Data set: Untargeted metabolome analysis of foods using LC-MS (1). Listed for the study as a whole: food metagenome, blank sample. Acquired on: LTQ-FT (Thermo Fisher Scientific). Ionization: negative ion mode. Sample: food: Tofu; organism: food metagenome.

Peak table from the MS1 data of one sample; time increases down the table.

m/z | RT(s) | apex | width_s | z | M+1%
1089.550 | 3347 | 1.5e5 | 21 | 1 | 56
1077.512 | 3349 | 7.1e5 | 15 | 1 | 58
1451.635 | 3352 | 2.3e5 | 24 | 1 | 84
748.314 | 3354 | 4.9e5 | 14 | 2 | 72
1497.641 | 3354 | 4.0e5 | 14 | 1 | 76
771.317 | 3354 | 2.3e5 | 14 | 2 | 81
253.051 | 3359 | 8.7e5 | 9 | 1 | 6
507.109 | 3363 | 1.1e5 | 14 | 1 | 32
253.050 | 3365 | 1.2e6 | 12 | 1 | 11
1377.637 | 3365 | 4.3e5 | 17 | 1 | 75
1363.622 | 3371 | 1.0e5 | 13 | 1 | 73
631.278 | 3373 | 4.6e5 | 15 | 1 | 31
1229.599 | 3373 | 4.1e5 | 17 | 1 | 64
973.503 | 3375 | 9.1e5 | 17 | 1 | 51
1160.567 | 3377 | 5.0e5 | 11 | 2 | 125
927.499 | 3377 | 2.1e5 | 20 | 1 | 47
719.313 | 3379 | 7.5e5 | 20 | - | -
1439.633 | 3381 | 2.7e6 | 15 | 1 | 72
1393.631 | 3381 | 2.6e6 | 15 | 2 | 96
1393.563 | 3381 | 3.6e5 | 13 | 1 | 42
1249.570 | 3381 | 2.4e5 | 11 | 2 | 142
1151.510 | 3384 | 5.0e5 | 18 | 1 | 61
742.316 | 3384 | 4.2e5 | 20 | 2 | 67
1394.064 | 3384 | 1.7e5 | 16 | 2 | 92
1141.483 | 3386 | 2.0e5 | 18 | 1 | 63
1414.641 | 3386 | 1.5e5 | 12 | 2 | 172
1105.504 | 3388 | 4.6e5 | 20 | 1 | 61
1003.513 | 3388 | 3.6e5 | 29 | 1 | 52
1481.647 | 3388 | 2.7e5 | 12 | 1 | 81
740.318 | 3391 | 1.4e5 | 17 | 2 | 78
763.321 | 3391 | 1.4e5 | 14 | 2 | 73
1061.518 | 3398 | 3.8e5 | 15 | 1 | 54
1017.492 | 3398 | 2.8e5 | 20 | 1 | 53
1001.494 | 3410 | 8.4e5 | 14 | 1 | 51
811.447 | 3422 | 6.5e5 | 17 | 1 | 42
857.454 | 3422 | 2.0e5 | 17 | 1 | 45
734.318 | 3427 | 3.3e5 | 15 | 2 | 69
711.316 | 3427 | 2.5e5 | 17 | - | -
1377.639 | 3430 | 1.0e5 | 14 | 2 | 105
1423.640 | 3432 | 6.8e5 | 14 | 1 | 74
1435.638 | 3434 | 1.0e6 | 13 | 1 | 76
1363.622 | 3436 | 1.5e5 | 11 | 1 | 71
1348.628 | 3438 | 1.3e5 | 17 | 1 | 33
1347.624 | 3445 | 1.8e5 | 17 | - | -
1230.101 | 3445 | 1.2e5 | 14 | 1 | 28
1229.597 | 3450 | 1.0e6 | 16 | 1 | 68
1275.603 | 3450 | 3.1e5 | 16 | 1 | 65
1149.494 | 3450 | 2.3e5 | 16 | 1 | 59
1019.508 | 3457 | 1.1e6 | 14 | 1 | 57
973.504 | 3457 | 5.8e5 | 14 | 1 | 53
989.536 | 3459 | 1.4e5 | 14 | 1 | 55
992.473 | 3463 | 2.4e5 | 23 | 1 | 66
1093.535 | 3468 | 5.9e5 | 14 | 2 | 116
1333.612 | 3468 | 2.2e5 | 24 | 2 | 155
1001.496 | 3471 | 5.7e6 | 23 | 1 | 53
955.492 | 3471 | 7.3e5 | 18 | 1 | 47
991.469 | 3471 | 5.1e5 | 23 | - | -
1195.569 | 3471 | 1.8e5 | 16 | 2 | 152
1481.647 | 3471 | 1.1e5 | 20 | 1 | 70
971.489 | 3477 | 1.1e5 | 13 | 1 | 56
1435.639 | 3480 | 1.1e6 | 9 | 1 | 74
781.439 | 3480 | 1.9e5 | 17 | 1 | 45
1289.583 | 3484 | 5.1e5 | 17 | 1 | 64
1231.524 | 3484 | 1.1e5 | 15 | - | -
1231.575 | 3486 | 2.9e6 | 12 | 1 | 69
1232.081 | 3486 | 3.0e5 | 10 | 1 | 36
1254.583 | 3486 | 1.0e5 | 13 | 2 | 108
1419.646 | 3492 | 1.1e5 | 14 | 1 | 67
869.455 | 3494 | 2.0e5 | 17 | 1 | 48
1199.590 | 3502 | 1.3e5 | 17 | 1 | 64
1393.625 | 3504 | 5.3e5 | 15 | 1 | 73
1003.512 | 3504 | 5.2e5 | 29 | 1 | 52
1201.565 | 3518 | 6.7e5 | 15 | 1 | 66
683.438 | 3518 | 1.2e5 | 15 | 1 | 38
1129.547 | 3523 | 2.7e5 | 34 | 1 | 62
528.258 | 3523 | 1.3e5 | 17 | 2 | 49
1103.531 | 3526 | 1.8e5 | 17 | 1 | 59
651.411 | 3533 | 3.0e5 | 18 | 1 | 33
697.416 | 3533 | 2.0e5 | 16 | 1 | 33
1465.652 | 3535 | 1.3e5 | 9 | 1 | 70
1435.642 | 3537 | 1.3e5 | 11 | 1 | 69
1201.567 | 3543 | 1.2e6 | 12 | 1 | 66
1216.576 | 3546 | 2.2e5 | 13 | 2 | 137
1157.563 | 3546 | 1.9e5 | 13 | 2 | 129
1231.576 | 3548 | 6.1e6 | 13 | 1 | 76
1232.080 | 3550 | 1.8e6 | 11 | 1 | 37
1277.585 | 3550 | 3.8e5 | 11 | 1 | 63
1231.523 | 3550 | 3.0e5 | 9 | 1 | 18
925.483 | 3550 | 2.2e5 | 24 | 1 | 52
1231.492 | 3550 | 1.4e5 | 12 | 1 | 23
638.288 | 3550 | 1.3e5 | 16 | 2 | 67
1078.531 | 3552 | 4.6e5 | 12 | 2 | 118
1332.604 | 3555 | 2.9e5 | 15 | 2 | 150
1479.632 | 3560 | 2.1e5 | 17 | 1 | 75
971.485 | 3562 | 1.2e6 | 29 | 1 | 52
1433.626 | 3562 | 3.4e5 | 12 | 1 | 75
1083.539 | 3569 | 1.3e5 | 15 | 1 | 61
1435.636 | 3592 | 9.9e5 | 28 | 2 | 107
1318.602 | 3603 | 1.2e5 | 10 | 2 | 132
971.485 | 3603 | 1.1e5 | 15 | 1 | 52
1201.565 | 3605 | 3.4e5 | 12 | 1 | 64
1017.490 | 3605 | 2.2e5 | 13 | 1 | 52
1481.641 | 3607 | 5.5e5 | 30 | 1 | 76
809.432 | 3614 | 1.4e5 | 17 | 1 | 48
1099.532 | 3618 | 1.1e5 | 15 | 1 | 66
1273.582 | 3621 | 1.5e5 | 19 | 1 | 70
811.447 | 3640 | 1.2e5 | 19 | 1 | 48
1465.647 | 3646 | 1.4e6 | 16 | 1 | 75
1419.644 | 3646 | 3.1e5 | 13 | 2 | 130
629.261 | 3651 | 2.2e5 | 19 | 1 | 36
1250.585 | 3653 | 2.0e5 | 10 | 2 | 139
1127.528 | 3658 | 3.7e5 | 15 | 1 | 58
1405.631 | 3663 | 1.6e5 | 25 | 1 | 76
955.493 | 3663 | 1.4e5 | 16 | 1 | 49
1001.496 | 3665 | 9.4e5 | 16 | 1 | 53
1273.587 | 3665 | 5.5e5 | 14 | 1 | 66
1089.513 | 3675 | 2.3e5 | 15 | 1 | 57
941.477 | 3677 | 1.5e5 | 15 | 1 | 53
1017.492 | 3677 | 1.4e5 | 17 | 1 | 53
1043.508 | 3677 | 1.2e5 | 17 | 1 | 55
329.233 | 3690 | 9.7e5 | 10 | 1 | 14
1127.527 | 3700 | 1.4e5 | 21 | 1 | 58
1001.496 | 3703 | 2.0e5 | 20 | 1 | 52
1129.541 | 3708 | 2.7e5 | 17 | 1 | 54
1243.578 | 3717 | 1.3e5 | 24 | 1 | 66
1435.636 | 3722 | 1.7e6 | 14 | 1 | 77
1389.638 | 3722 | 3.0e5 | 14 | 2 | 113
1097.519 | 3729 | 1.3e5 | 19 | 1 | 63
1063.491 | 3741 | 1.9e5 | 19 | 1 | 52
1271.573 | 3741 | 1.8e5 | 17 | 1 | 58
1073.517 | 3743 | 2.7e6 | 19 | 1 | 57
1027.513 | 3743 | 9.3e5 | 14 | 1 | 63
1028.015 | 3743 | 5.3e5 | 14 | 2 | 112
1017.492 | 3755 | 3.1e5 | 15 | 1 | 50
269.046 | 3755 | 1.4e5 | 8 | - | -
1145.538 | 3758 | 4.3e5 | 19 | 1 | 56
270.049 | 3762 | 1.7e5 | 9 | - | -
269.045 | 3765 | 2.0e6 | 9 | 1 | 11
1001.499 | 3765 | 1.0e5 | 35 | 1 | 56
1273.530 | 3776 | 3.9e5 | 23 | - | -
1275.591 | 3778 | 1.5e6 | 27 | 1 | 23
1408.614 | 3780 | 1.2e5 | 14 | 2 | 160
999.482 | 3785 | 2.1e5 | 21 | 1 | 59
1273.582 | 3788 | 5.9e6 | 25 | 1 | 77
1274.085 | 3788 | 2.2e6 | 23 | 2 | 206
1296.589 | 3788 | 8.9e5 | 19 | 2 | 129
1276.095 | 3788 | 1.1e5 | 23 | 1 | 10
1145.542 | 3814 | 1.8e5 | 33 | 1 | 62
1359.587 | 3816 | 6.0e5 | 21 | 1 | 72
1001.497 | 3822 | 8.2e5 | 18 | 1 | 53
955.493 | 3824 | 1.3e5 | 18 | 1 | 46
985.502 | 3829 | 1.5e6 | 14 | 1 | 54
975.475 | 3829 | 1.4e5 | 14 | 1 | 50
939.498 | 3832 | 2.6e5 | 14 | 1 | 54
1043.509 | 3834 | 8.6e5 | 14 | 1 | 54
997.504 | 3834 | 2.7e5 | 11 | 1 | 58
1120.543 | 3838 | 2.0e5 | 13 | 2 | 126
1243.578 | 3840 | 6.4e6 | 17 | 1 | 70
1244.082 | 3843 | 1.0e6 | 13 | 1 | 37
1266.584 | 3843 | 3.5e5 | 13 | 2 | 132
1100.545 | 3847 | 3.2e6 | 16 | 2 | 117
1003.475 | 3849 | 2.0e5 | 18 | 1 | 44
1003.513 | 3851 | 1.8e7 | 20 | 1 | 52
1436.775 | 3851 | 3.2e5 | 16 | 2 | 189
957.508 | 3854 | 5.7e6 | 20 | 1 | 52
993.487 | 3854 | 7.6e5 | 20 | 1 | 52
1027.514 | 3873 | 4.6e5 | 18 | 1 | 57
1129.547 | 3883 | 1.3e5 | 38 | 1 | 58
969.472 | 3889 | 2.5e5 | 16 | 1 | 54
1115.531 | 3891 | 1.1e5 | 41 | 1 | 57
1359.593 | 3894 | 1.1e5 | 13 | 1 | 68
1117.545 | 3897 | 3.0e5 | 18 | 1 | 58
881.457 | 3899 | 1.8e5 | 15 | 1 | 44
1089.552 | 3899 | 1.6e5 | 15 | 1 | 62
1073.521 | 3899 | 1.4e5 | 15 | 1 | 55
1101.553 | 3902 | 1.2e6 | 21 | 1 | 60
1055.548 | 3902 | 1.9e5 | 19 | 1 | 53
1091.525 | 3902 | 1.0e5 | 16 | 1 | 53
911.505 | 3904 | 1.8e5 | 16 | 1 | 42
973.508 | 3917 | 6.7e5 | 22 | 1 | 56
927.503 | 3924 | 2.7e5 | 18 | 1 | 44
987.555 | 3932 | 2.4e5 | 47 | 1 | 39
941.483 | 3932 | 2.0e5 | 44 | 1 | 58
987.516 | 3936 | 5.7e7 | 44 | 1 | 54
941.515 | 3936 | 8.1e6 | 44 | 1 | 54
977.494 | 3936 | 2.0e6 | 55 | - | -
197.509 | 3936 | 1.4e5 | 22 | - | -
1005.518 | 3939 | 1.8e5 | 55 | - | -
987.479 | 3943 | 8.3e5 | 28 | 1 | 53
987.460 | 3943 | 4.8e5 | 28 | 1 | 42
1271.765 | 3943 | 2.1e5 | 20 | 1 | 78
1004.514 | 3945 | 3.1e5 | 57 | - | -
987.583 | 3945 | 1.2e5 | 44 | - | -
978.498 | 3948 | 1.1e6 | 55 | 1 | 67
955.495 | 3961 | 3.0e5 | 18 | 1 | 54
1011.519 | 3968 | 4.5e5 | 15 | 1 | 52
1057.524 | 3971 | 2.1e6 | 15 | 1 | 57
1047.497 | 3971 | 2.3e5 | 15 | 1 | 52
897.486 | 4005 | 2.3e5 | 19 | 1 | 48
1071.540 | 4019 | 4.4e5 | 21 | 1 | 59
